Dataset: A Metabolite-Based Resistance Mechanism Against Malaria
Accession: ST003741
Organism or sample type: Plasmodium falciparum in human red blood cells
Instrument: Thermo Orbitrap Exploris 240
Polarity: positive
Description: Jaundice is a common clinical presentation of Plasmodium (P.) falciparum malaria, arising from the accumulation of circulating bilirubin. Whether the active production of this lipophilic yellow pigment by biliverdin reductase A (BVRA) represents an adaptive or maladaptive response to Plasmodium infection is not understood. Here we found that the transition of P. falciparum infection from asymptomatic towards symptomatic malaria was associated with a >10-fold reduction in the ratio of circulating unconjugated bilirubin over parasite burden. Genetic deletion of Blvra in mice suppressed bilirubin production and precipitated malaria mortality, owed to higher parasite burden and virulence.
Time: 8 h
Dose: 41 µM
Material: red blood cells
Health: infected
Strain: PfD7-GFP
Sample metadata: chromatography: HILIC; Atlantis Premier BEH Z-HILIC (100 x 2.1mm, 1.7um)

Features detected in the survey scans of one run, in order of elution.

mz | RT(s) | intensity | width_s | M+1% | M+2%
846.6639 | 881 | 8.4e4 | 21 | - | -
891.3541 | 881 | 8.3e4 | 12 | - | -
840.2204 | 881 | 7.4e4 | 15 | - | -
888.2332 | 881 | 7.2e4 | 13 | - | -
843.1655 | 881 | 6.8e4 | 14 | - | -
889.7634 | 881 | 6.5e4 | 19 | - | -
844.8857 | 881 | 5.7e4 | 6 | - | -
799.7376 | 881 | 1.1e5 | 10 | - | -
842.3884 | 881 | 8.9e4 | 19 | - | -
894.0551 | 881 | 7.7e4 | 25 | - | -
892.0575 | 882 | 7.2e4 | 13 | - | -
889.8803 | 882 | 5.9e4 | 31 | - | -
342.1390 | 883 | 4.0e5 | 6 | 12 | -
842.4988 | 883 | 1.3e5 | 4 | - | -
840.5545 | 883 | 1.2e5 | 12 | - | -
714.6418 | 883 | 6.6e4 | 7 | - | -
794.8929 | 883 | 6.1e4 | 8 | - | -
194.1172 | 884 | 3.6e5 | 16 | - | -
756.4500 | 884 | 7.9e4 | 11 | - | -
896.3468 | 884 | 7.5e4 | 18 | - | -
758.6012 | 884 | 5.9e4 | 10 | - | -
797.6303 | 885 | 6.9e4 | 6 | - | -
779.9729 | 885 | 6.2e4 | 7 | - | -
798.5792 | 886 | 8.6e4 | 11 | - | -
798.6848 | 886 | 8.1e4 | 19 | - | -
842.1668 | 886 | 7.9e4 | 10 | - | -
892.1166 | 886 | 7.8e4 | 35 | - | -
889.5857 | 886 | 6.9e4 | 19 | - | -
798.2106 | 886 | 6.2e4 | 8 | - | -
757.9497 | 886 | 5.9e4 | 6 | - | -
427.0946 | 887 | 5.1e5 | 6 | 15 | 8
431.1017 | 887 | 5.1e5 | 6 | 10 | 8
840.6115 | 887 | 8.6e4 | 10 | - | -
721.1923 | 887 | 8.5e4 | 8 | - | -
757.0516 | 887 | 8.4e4 | 6 | - | -
844.2754 | 887 | 7.5e4 | 10 | - | -
453.0837 | 887 | 7.3e4 | 7 | - | -
449.0765 | 887 | 7.0e4 | 6 | - | -
74.0977 | 887 | 6.6e4 | 24 | - | -
839.5535 | 887 | 6.0e4 | 7 | - | -
802.3137 | 887 | 6.0e4 | 17 | - | -
794.3152 | 887 | 5.5e4 | 9 | - | -
797.5807 | 888 | 7.7e4 | 11 | - | -
850.3362 | 888 | 7.6e4 | 15 | - | -
846.9991 | 888 | 6.4e4 | 9 | - | -
794.7893 | 888 | 5.7e4 | 8 | - | -
798.4739 | 889 | 1.2e5 | 6 | - | -
894.5240 | 889 | 8.7e4 | 6 | - | -
892.2925 | 889 | 7.9e4 | 7 | - | -
798.9459 | 889 | 7.5e4 | 8 | - | -
896.2918 | 890 | 9.9e4 | 19 | - | -
841.9999 | 890 | 9.9e4 | 30 | - | -
890.0565 | 890 | 7.0e4 | 6 | - | -
838.1643 | 890 | 7.0e4 | 18 | - | -
562.3031 | 890 | 6.8e4 | 19 | 61 | -
848.8835 | 890 | 6.2e4 | 6 | - | -
756.9501 | 890 | 5.6e4 | 14 | - | -
375.3212 | 891 | 1.4e5 | 115 | - | -
798.3155 | 891 | 1.3e5 | 10 | - | -
798.5272 | 891 | 1.1e5 | 12 | - | -
844.6078 | 891 | 9.8e4 | 16 | - | -
893.5301 | 891 | 9.3e4 | 5 | - | -
840.1094 | 891 | 7.4e4 | 5 | - | -
887.3494 | 891 | 6.8e4 | 8 | - | -
846.7194 | 891 | 6.2e4 | 12 | - | -
891.7630 | 891 | 6.1e4 | 20 | - | -
794.2617 | 891 | 5.3e4 | 16 | - | -
843.0552 | 892 | 9.6e4 | 8 | - | -
893.8788 | 892 | 9.3e4 | 7 | - | -
847.1080 | 892 | 9.1e4 | 19 | - | -
797.7910 | 892 | 8.2e4 | 4 | - | -
756.4979 | 892 | 5.6e4 | 8 | 123 | -
842.4991 | 893 | 8.9e4 | 11 | - | -
758.5504 | 893 | 6.5e4 | 10 | - | -
840.7765 | 893 | 5.8e4 | 19 | - | -
796.3672 | 894 | 9.0e4 | 15 | - | -
891.8215 | 894 | 5.5e4 | 8 | - | -
891.2948 | 894 | 8.7e4 | 19 | - | -
796.4219 | 894 | 6.7e4 | 7 | - | -
846.2694 | 894 | 5.5e4 | 5 | - | -
796.1040 | 895 | 8.8e4 | 21 | - | -
891.4123 | 895 | 8.2e4 | 22 | - | -
843.0003 | 895 | 7.6e4 | 8 | - | -
838.2758 | 895 | 6.7e4 | 8 | - | -
389.1314 | 895 | 6.4e4 | 18 | - | -
424.1015 | 895 | 5.9e4 | 11 | - | -
888.3510 | 895 | 5.7e4 | 7 | - | -
838.7210 | 895 | 5.5e4 | 15 | - | -
802.3644 | 896 | 7.4e4 | 19 | - | -
194.1172 | 897 | 3.4e5 | 16 | - | -
799.5807 | 897 | 2.7e5 | 6 | - | -
841.8883 | 897 | 1.4e5 | 7 | - | -
797.9460 | 897 | 1.3e5 | 7 | - | -
800.1563 | 897 | 1.2e5 | 11 | - | -
842.2777 | 897 | 1.1e5 | 9 | - | -
893.9959 | 897 | 1.0e5 | 14 | - | -
798.1571 | 897 | 8.7e4 | 10 | - | -
794.8933 | 897 | 7.4e4 | 10 | - | -
61.0395 | 897 | 7.3e4 | 185 | - | -
779.2437 | 897 | 7.0e4 | 12 | - | -
797.8410 | 897 | 6.9e4 | 9 | - | -
845.7734 | 897 | 6.3e4 | 8 | - | -
796.0541 | 897 | 6.1e4 | 8 | - | -
758.4014 | 897 | 6.1e4 | 9 | - | -
891.7059 | 897 | 5.8e4 | 24 | - | -
721.2873 | 898 | 1.0e5 | 15 | - | -
843.1663 | 898 | 8.0e4 | 15 | - | -
887.3502 | 898 | 7.5e4 | 13 | - | -
721.5264 | 898 | 6.5e4 | 7 | - | -
395.1225 | 899 | 1.7e5 | 6 | - | -
892.7044 | 899 | 8.4e4 | 8 | - | -
893.5881 | 899 | 8.1e4 | 34 | 61 | -
888.1766 | 899 | 7.9e4 | 19 | - | -
892.5878 | 899 | 5.8e4 | 9 | - | -
796.6826 | 899 | 5.8e4 | 7 | - | -
797.5275 | 900 | 1.2e5 | 11 | - | -
841.8338 | 900 | 9.5e4 | 40 | - | -
891.2366 | 900 | 8.7e4 | 18 | - | -
800.2090 | 900 | 8.4e4 | 18 | - | -
888.2915 | 901 | 8.3e4 | 6 | - | -
850.2252 | 901 | 7.8e4 | 9 | - | -
758.4500 | 901 | 6.3e4 | 7 | - | -
894.4083 | 902 | 8.8e4 | 5 | - | -
894.1724 | 902 | 8.5e4 | 21 | - | -
893.8220 | 902 | 7.8e4 | 8 | - | -
887.5257 | 902 | 6.7e4 | 17 | - | -
721.3829 | 903 | 1.4e5 | 4 | - | -
714.7252 | 903 | 9.4e4 | 6 | - | -
893.7608 | 903 | 9.3e4 | 16 | - | -
800.2619 | 903 | 9.3e4 | 13 | - | -
846.1650 | 903 | 7.6e4 | 6 | - | -
779.9732 | 903 | 6.9e4 | 25 | - | -
341.0537 | 903 | 5.3e4 | 23 | - | -
895.6433 | 903 | 5.3e4 | 6 | - | -
798.9454 | 904 | 9.3e4 | 10 | - | -
839.4423 | 904 | 7.4e4 | 6 | - | -
80.0493 | 904 | 5.3e4 | 267 | - | -
840.2229 | 905 | 1.2e5 | 11 | - | -
844.7206 | 905 | 9.7e4 | 20 | - | -
799.9441 | 905 | 8.8e4 | 19 | - | -
894.3506 | 905 | 8.0e4 | 11 | - | -
799.9970 | 905 | 7.1e4 | 14 | - | -
849.3305 | 905 | 7.0e4 | 9 | - | -
890.2379 | 905 | 5.7e4 | 6 | - | -
319.0718 | 906 | 2.7e5 | 38 | - | -
798.7370 | 906 | 1.3e5 | 7 | - | -
800.4200 | 906 | 1.1e5 | 14 | 63 | -
802.3143 | 906 | 1.1e5 | 11 | - | -
888.2342 | 906 | 9.6e4 | 6 | - | -
844.9435 | 906 | 9.5e4 | 10 | - | -
759.1008 | 906 | 9.3e4 | 13 | - | -
757.6522 | 906 | 8.6e4 | 7 | - | -
347.2284 | 906 | 8.5e4 | 11 | - | -
845.8863 | 906 | 6.9e4 | 10 | - | -
850.4452 | 906 | 5.5e4 | 19 | - | -
839.4975 | 906 | 1.2e5 | 8 | - | -
843.0007 | 906 | 1.0e5 | 11 | - | -
800.5251 | 906 | 9.3e4 | 9 | - | -
714.8088 | 906 | 9.3e4 | 15 | - | -
842.0553 | 906 | 8.1e4 | 26 | - | -
841.8887 | 906 | 6.4e4 | 12 | - | -
889.7052 | 907 | 8.9e4 | 10 | - | -
844.2192 | 907 | 7.5e4 | 23 | - | -
794.5241 | 907 | 7.5e4 | 7 | - | -
896.3463 | 907 | 6.6e4 | 6 | - | -
839.3856 | 907 | 5.8e4 | 13 | - | -
796.7366 | 908 | 1.1e5 | 15 | - | -
797.7364 | 908 | 1.0e5 | 20 | - | -
839.0541 | 908 | 8.8e4 | 15 | - | -
839.2223 | 908 | 7.8e4 | 6 | - | -
843.0550 | 908 | 7.4e4 | 14 | - | -
796.0520 | 908 | 7.3e4 | 8 | - | -
802.2092 | 908 | 7.0e4 | 10 | - | -
714.8923 | 908 | 6.5e4 | 9 | - | -
838.1057 | 908 | 6.5e4 | 8 | - | -
885.5760 | 908 | 6.4e4 | 11 | - | -
802.6287 | 908 | 5.5e4 | 9 | - | -
796.8429 | 909 | 2.5e5 | 15 | - | -
842.9443 | 909 | 1.4e5 | 18 | - | -
892.1168 | 909 | 1.2e5 | 12 | - | -
847.0528 | 909 | 1.0e5 | 6 | - | -
837.9409 | 909 | 8.6e4 | 8 | - | -
838.7764 | 909 | 7.4e4 | 19 | 96 | -
889.5249 | 909 | 6.1e4 | 13 | - | -
723.3831 | 910 | 2.1e5 | 15 | - | -
892.0570 | 910 | 1.1e5 | 35 | - | -
893.7039 | 910 | 9.0e4 | 12 | - | -
846.6084 | 910 | 8.2e4 | 11 | - | -
890.1145 | 910 | 5.6e4 | 7 | - | -
167.0125 | 911 | 4.1e5 | 298 | - | -
842.8894 | 911 | 1.6e5 | 20 | - | -
800.3665 | 911 | 9.6e4 | 13 | - | -
794.6821 | 911 | 8.8e4 | 8 | - | -
759.7525 | 911 | 7.8e4 | 9 | - | -
780.0641 | 911 | 6.9e4 | 6 | - | -
805.6316 | 911 | 6.7e4 | 7 | - | -
886.2347 | 911 | 5.7e4 | 5 | - | -
840.8872 | 912 | 9.3e4 | 14 | - | -
882.4648 | 912 | 6.6e4 | 15 | - | -
844.9989 | 913 | 7.2e4 | 14 | - | -
